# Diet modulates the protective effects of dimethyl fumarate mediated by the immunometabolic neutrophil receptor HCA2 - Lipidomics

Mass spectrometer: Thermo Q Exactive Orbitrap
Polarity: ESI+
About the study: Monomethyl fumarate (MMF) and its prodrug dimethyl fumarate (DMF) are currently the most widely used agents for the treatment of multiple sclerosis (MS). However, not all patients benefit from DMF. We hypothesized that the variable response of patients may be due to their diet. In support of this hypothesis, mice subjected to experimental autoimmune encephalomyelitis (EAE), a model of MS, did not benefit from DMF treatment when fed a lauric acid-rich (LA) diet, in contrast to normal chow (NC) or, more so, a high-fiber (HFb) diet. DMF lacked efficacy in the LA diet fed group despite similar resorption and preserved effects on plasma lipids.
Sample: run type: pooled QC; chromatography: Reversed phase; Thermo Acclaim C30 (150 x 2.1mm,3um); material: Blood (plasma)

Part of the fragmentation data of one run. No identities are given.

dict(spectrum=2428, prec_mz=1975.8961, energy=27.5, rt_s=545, Mz=[140.9532,146.9818,176.4948,184.0739,329.9884,545.2169,780.5556,821.3449], I=[46.0,55.3,53.2,100.0,72.6,70.9,91.4,97.3])

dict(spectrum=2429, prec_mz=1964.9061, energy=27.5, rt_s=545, Mz=[146.9816,174.0363,184.0743,198.0896,254.5211,259.6550,335.2314,385.4315,424.2078,465.6774,511.5624,597.4844,611.0203,721.4922,780.5523,1076.1658,1318.6201], I=[35.5,31.8,73.3,48.0,39.5,35.9,38.2,40.4,39.5,44.3,44.6,100.0,49.5,57.8,63.7,56.8,60.5])

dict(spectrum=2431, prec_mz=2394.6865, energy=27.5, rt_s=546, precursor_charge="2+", Mz=[342.6528,711.4576,2091.5417], I=[54.3,81.7,100.0])

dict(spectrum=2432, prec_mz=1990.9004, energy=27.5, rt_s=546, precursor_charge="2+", Mz=[309.4454,329.1502,495.1591,507.9626,577.1479,712.2668,808.5742,3706.4482], I=[56.2,61.0,72.9,83.8,77.2,69.8,73.6,100.0])

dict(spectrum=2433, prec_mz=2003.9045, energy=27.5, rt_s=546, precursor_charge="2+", Mz=[628.5386,3346.5081], I=[80.1,100.0])

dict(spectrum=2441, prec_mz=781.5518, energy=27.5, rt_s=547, Mz=[67.0545,81.0701,86.0967,87.1001,91.9495,95.0858,109.1016,123.1173,146.9822,147.9857,184.0740,465.2382,575.5026,576.5093,597.4850,598.4906,722.4837,781.5544], I=[2.2,2.9,28.3,3.9,7.1,2.3,3.0,2.5,100.0,5.5,15.8,2.4,2.9,19.5,6.7,44.1,8.3,3.3])

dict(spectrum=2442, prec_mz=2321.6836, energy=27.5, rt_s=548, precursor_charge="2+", Mz=[508.1419,524.3131,575.5060,576.5134,597.3942,597.4877,598.4896,621.4924,622.4919,623.5040,647.5035,648.5054,721.4805,722.4845,745.4821,747.4904,758.5726,771.4958,772.5927,780.5546,781.5589,782.5591,804.5549,805.5594,806.5673,830.5684,831.5814,1053.6589,1081.5281,1222.8610,1538.1176,1539.1447,2912.2341,3489.8015], I=[3.1,2.0,13.2,3.8,2.8,58.1,13.1,5.6,3.6,2.7,13.8,3.4,59.8,15.6,4.6,2.0,2.9,8.3,2.8,100.0,31.4,4.6,7.6,4.9,3.7,12.5,2.6,2.3,2.2,2.1,6.3,4.4,2.3,2.5])

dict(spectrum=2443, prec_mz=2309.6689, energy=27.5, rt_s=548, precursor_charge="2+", Mz=[575.5058,576.5123,597.4877,598.4916,599.4951,621.4869,622.4896,623.5001,721.4806,722.4849,723.4875,745.4798,746.4869,747.4959,758.5749,772.5928,773.5900,780.5540,781.5565,782.5565,804.5528,805.5534,806.5682,807.5781,1538.1240,1539.1160,1540.1011,1563.0890], I=[12.5,2.8,61.7,19.4,3.2,10.6,5.5,4.6,52.6,19.0,3.0,9.7,3.4,3.3,2.3,4.2,2.6,100.0,38.9,8.3,12.6,6.8,8.8,2.6,6.1,6.3,2.5,2.3])

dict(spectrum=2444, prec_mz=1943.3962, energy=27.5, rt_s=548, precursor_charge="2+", Mz=[465.2386,571.2737,575.5064,576.5094,597.4874,598.4905,599.4948,621.4891,622.4903,623.5016,625.5208,647.5050,648.5059,649.5075,721.4802,722.4839,723.4854,758.5778,771.4971,772.5001,780.5537,781.5568,782.5547,804.5554,805.5513,806.5742,830.5703,831.5720,861.0191,1331.1779,1434.0020,1538.1179,1539.1251,1589.1335], I=[2.8,2.2,16.7,5.8,81.7,30.0,7.3,5.1,2.7,3.3,3.1,27.5,11.8,3.1,66.4,27.1,4.8,2.6,15.6,5.2,100.0,50.4,8.9,7.3,3.3,4.6,24.8,10.1,2.1,2.3,2.4,3.2,5.1,2.7])

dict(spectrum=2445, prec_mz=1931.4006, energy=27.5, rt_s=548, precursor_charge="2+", Mz=[465.2431,575.5059,576.5053,577.5161,597.4875,598.4911,599.4894,621.4924,622.4948,623.5004,624.5096,647.5001,721.3544,721.4803,722.4852,723.4854,745.4838,746.4861,747.4941,748.5020,758.5757,772.5847,773.5919,780.5538,781.5569,782.5590,804.5505,805.5556,806.5719,807.5697,808.5836,1137.7667,1538.1239,1539.1161,1540.1067,1565.1444], I=[3.4,18.8,7.2,3.2,75.1,29.4,8.1,8.7,6.1,13.1,4.2,2.8,2.3,63.1,32.0,7.2,5.8,3.8,9.1,3.8,7.7,2.7,3.1,100.0,54.3,12.4,7.9,3.2,14.0,7.2,3.2,2.3,3.2,3.8,2.7,2.6])

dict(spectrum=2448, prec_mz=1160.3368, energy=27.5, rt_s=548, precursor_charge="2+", Mz=[184.0730,198.0894,465.2388,466.2439,575.5053,576.5079,577.5143,597.4875,598.4908,599.4913,718.7010,721.3513,721.4801,722.4844,723.4878,780.5547,781.5567,782.5598], I=[3.5,2.8,4.4,3.2,26.0,15.0,2.1,100.0,61.6,10.8,2.2,3.1,64.6,43.7,6.6,64.5,51.5,9.5])

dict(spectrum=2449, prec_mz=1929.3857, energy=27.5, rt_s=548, Mz=[146.5578,146.9822,166.3353,181.4818,184.0738,198.0893,258.9645,478.3309,485.2398,502.3306,575.5057,576.5103,586.9330,597.4874,598.4951,599.5044,621.4879,622.5003,659.3820,721.4818,722.4832,745.4847,780.5569,781.5588,804.5602,1170.3479,1188.6497,1377.7627,1838.6162], I=[2.7,43.3,3.1,3.0,10.8,19.5,4.0,11.6,4.5,13.2,28.1,5.2,3.9,100.0,18.6,5.3,28.7,4.6,5.6,58.2,9.1,11.9,62.2,14.5,9.6,7.6,5.9,5.7,6.1])

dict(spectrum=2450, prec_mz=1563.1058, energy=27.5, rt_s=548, Mz=[138.3481,146.9825,156.4995,171.2464,184.0739,198.0877,257.6701,454.7000,569.5400,575.5039,597.4879,598.4924,621.4857,622.4932,647.5024,721.4764,745.4819,746.4832,771.4906,780.5559,781.5560,805.5625,830.6163,877.8511], I=[5.1,56.5,5.2,5.9,100.0,8.3,8.4,7.2,8.6,16.5,90.1,23.9,44.2,28.7,21.3,38.4,11.4,8.1,9.8,39.6,18.9,11.2,7.8,7.8])

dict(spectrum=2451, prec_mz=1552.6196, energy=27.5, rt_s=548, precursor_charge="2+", Mz=[219.4908,402.7957,443.0310,465.2414,478.3282,502.3309,575.5042,576.5115,597.4871,598.4904,599.4967,621.4882,623.5033,624.5077,647.5036,721.4800,722.4853,723.4915,747.4955,748.4960,758.5739,771.5021,780.5532,781.5555,782.5629,805.5499,806.5718,807.5735,808.5786,830.5567,841.9258,1287.5414,1316.9275,1552.6138,1885.0781], I=[3.3,5.3,4.6,6.4,6.8,12.9,34.2,10.8,99.1,52.4,13.7,6.4,19.9,9.1,14.6,74.6,45.1,17.0,12.8,7.6,10.7,6.1,100.0,65.5,17.7,6.3,22.3,14.1,8.8,9.9,6.2,6.5,5.5,8.2,7.1])

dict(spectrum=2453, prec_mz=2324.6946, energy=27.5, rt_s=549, Mz=[184.0739,185.0766,198.0901,306.7654,395.3552,502.3314,575.5070,576.5120,597.4873,598.4908,599.4967,623.5048,624.5087,721.4794,722.4853,723.4879,747.4974,748.5042,758.5760,777.7582,780.5494,781.5590,782.5679,806.5720,978.6662], I=[100.0,4.1,14.2,2.5,2.9,3.8,8.7,6.3,30.0,23.8,6.3,6.4,2.9,18.8,16.1,4.3,3.8,3.2,7.8,3.2,23.4,12.2,5.4,4.0,2.8])

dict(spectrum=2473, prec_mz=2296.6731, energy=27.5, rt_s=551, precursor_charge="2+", Mz=[575.5059,576.5104,597.4875,598.4908,721.4808,722.4837,772.5875,780.5543,781.5572,1538.1174,1539.1248], I=[12.6,2.6,56.3,10.4,54.3,11.3,4.3,100.0,20.5,10.4,5.1])

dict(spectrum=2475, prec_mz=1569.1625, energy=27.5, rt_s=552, Mz=[125.0003,184.0740,185.0775,186.0784,198.0894,502.3286], I=[3.2,100.0,10.5,2.6,2.6,2.4])

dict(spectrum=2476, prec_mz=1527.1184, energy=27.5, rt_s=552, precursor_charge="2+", Mz=[443.2571,465.2420,478.3310,479.3349,502.3310,503.3352,504.3401,575.5054,576.5081,597.4878,598.4914,721.4801,722.4832,723.4898,758.5721,759.5772,772.5917,773.5964,780.5522,781.5552,782.5605,804.5428,805.5355,1020.7227,1021.2252,1036.7904,1037.7847,1148.3456,1148.8478,1149.3462,1516.1320,1517.1221,1538.1014,1539.1283], I=[4.3,3.2,35.8,7.8,87.2,22.4,2.6,22.3,8.8,75.4,26.6,62.5,26.0,3.8,42.0,19.5,8.2,2.9,100.0,42.9,7.3,4.1,2.9,6.6,6.6,7.5,7.4,4.5,23.6,20.4,3.4,5.1,3.4,6.6])

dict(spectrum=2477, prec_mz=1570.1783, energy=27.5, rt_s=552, Mz=[125.0005,184.0740,185.0776,186.0784,198.0899,502.3349], I=[3.0,100.0,12.8,4.4,3.5,4.0])

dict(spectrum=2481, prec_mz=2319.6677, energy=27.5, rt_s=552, Mz=[176.4565,184.0738,198.0892,212.3733,243.3369,340.2524,357.4943,455.8070,478.3300,502.3320,575.5095,597.4876,621.4889,721.4827,722.4801,780.5552,870.9767,1354.5548,2119.3345,2297.5405], I=[19.3,90.4,100.0,24.6,21.8,26.2,27.3,29.3,65.2,80.7,54.4,93.5,38.0,78.1,45.1,52.9,32.0,35.0,36.2,38.8])

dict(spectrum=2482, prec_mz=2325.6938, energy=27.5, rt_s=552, Mz=[178.8867,184.0739,198.0889,234.1434,386.2074,465.2402,554.6006,575.5065,576.5101,597.4861,598.4891,599.4933,623.5033,624.5062,721.4836,722.4833,723.4927,747.4965,748.5019,749.5073,780.5551,781.5564,782.5632,783.5652,806.5693,807.5844,808.5788,1001.5999,2258.1648], I=[3.4,100.0,13.9,4.3,4.1,5.0,5.0,14.1,6.8,49.6,37.8,13.0,24.8,23.3,29.6,29.2,11.8,11.3,12.7,11.2,42.1,30.9,24.1,6.6,13.1,8.3,10.0,5.0,6.0])

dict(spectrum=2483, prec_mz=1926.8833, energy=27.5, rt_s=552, Mz=[146.9821,148.3876,162.9562,184.0744,198.0891,203.8326,264.3528,350.2061,358.5255,386.1316,419.2646,478.3312,502.3318,575.5090,597.4923,598.4908,721.4866,730.0947,737.4599,741.4562,796.5164,1053.7700,1076.7692,1099.9371,1156.3359,1169.3363,1611.5015], I=[17.5,9.3,21.4,89.0,65.9,14.7,14.0,12.0,13.2,13.8,14.7,100.0,95.8,36.4,53.8,24.2,19.9,14.9,34.2,15.2,31.2,20.6,31.5,16.4,24.0,27.2,17.5])

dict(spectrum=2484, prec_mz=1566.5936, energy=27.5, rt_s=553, Mz=[125.0002,184.0740,198.0896,758.5727], I=[2.8,100.0,2.5,2.1])

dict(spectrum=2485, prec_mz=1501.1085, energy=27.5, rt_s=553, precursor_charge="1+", Mz=[107.8603,125.0006,153.3544,184.0740,185.0779,186.0782,239.4494,265.2581,389.9581,442.3198,1213.0382], I=[3.6,4.8,3.2,100.0,10.2,3.1,3.4,3.5,3.4,3.8,3.7])

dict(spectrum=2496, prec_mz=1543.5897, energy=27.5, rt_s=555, Mz=[125.0002,184.0739,185.0773], I=[3.5,100.0,6.4])

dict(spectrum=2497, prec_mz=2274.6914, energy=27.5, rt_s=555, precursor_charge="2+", Mz=[758.5732,759.5742,1393.3069,1516.1351,1517.1434,2063.7058,2426.4397,2464.2341,2846.4011,3994.3958,4051.0793], I=[100.0,22.3,8.1,24.3,15.2,8.6,7.5,7.2,8.1,8.2,7.4])

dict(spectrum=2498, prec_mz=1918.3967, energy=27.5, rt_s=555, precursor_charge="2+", Mz=[465.2380,575.5051,576.5089,597.4872,598.4905,599.4922,721.4805,722.4844,723.4879,772.5845,780.5542,781.5570,782.5598,1538.1259,1539.1219,1540.1422], I=[2.2,14.6,5.3,72.8,29.1,3.7,57.0,24.8,3.6,3.3,100.0,44.2,8.6,4.7,6.1,2.6])

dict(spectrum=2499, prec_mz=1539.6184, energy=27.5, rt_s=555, Mz=[125.0004,146.9823,147.9858,184.0739,188.0090,198.0896,465.2392,502.3318,575.5055,576.5086,577.5112,597.4874,598.4905,599.4940,721.4807,722.4833,723.4877,758.5712,780.5535,781.5569,782.5630], I=[3.1,100.0,3.0,80.6,2.3,13.0,5.3,2.1,25.2,16.1,2.6,85.0,59.7,7.9,40.9,32.3,4.7,2.0,36.6,28.9,5.7])

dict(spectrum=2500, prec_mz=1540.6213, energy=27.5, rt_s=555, Mz=[125.0001,146.9822,184.0739,198.0896,502.3304,575.5045,597.4871,598.4902,599.4938,721.4802,722.4838,780.5541,781.5565,782.5647], I=[3.4,10.3,100.0,3.4,3.0,2.2,7.9,7.1,2.9,3.2,3.5,3.2,3.5,3.1])

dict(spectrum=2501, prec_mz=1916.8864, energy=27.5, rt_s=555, Mz=[146.9822,184.0738,198.0898,462.7415,465.2376,478.3310,502.3326,503.3362,575.5063,576.5111,597.4871,598.4948,721.4810,722.4858,780.5545,781.5561,872.0327,1069.0200,1443.8154,1483.9933], I=[31.6,5.5,10.9,2.2,3.6,6.6,8.0,3.8,21.1,4.8,100.0,8.0,51.1,5.8,63.0,5.5,2.5,2.7,3.0,2.6])
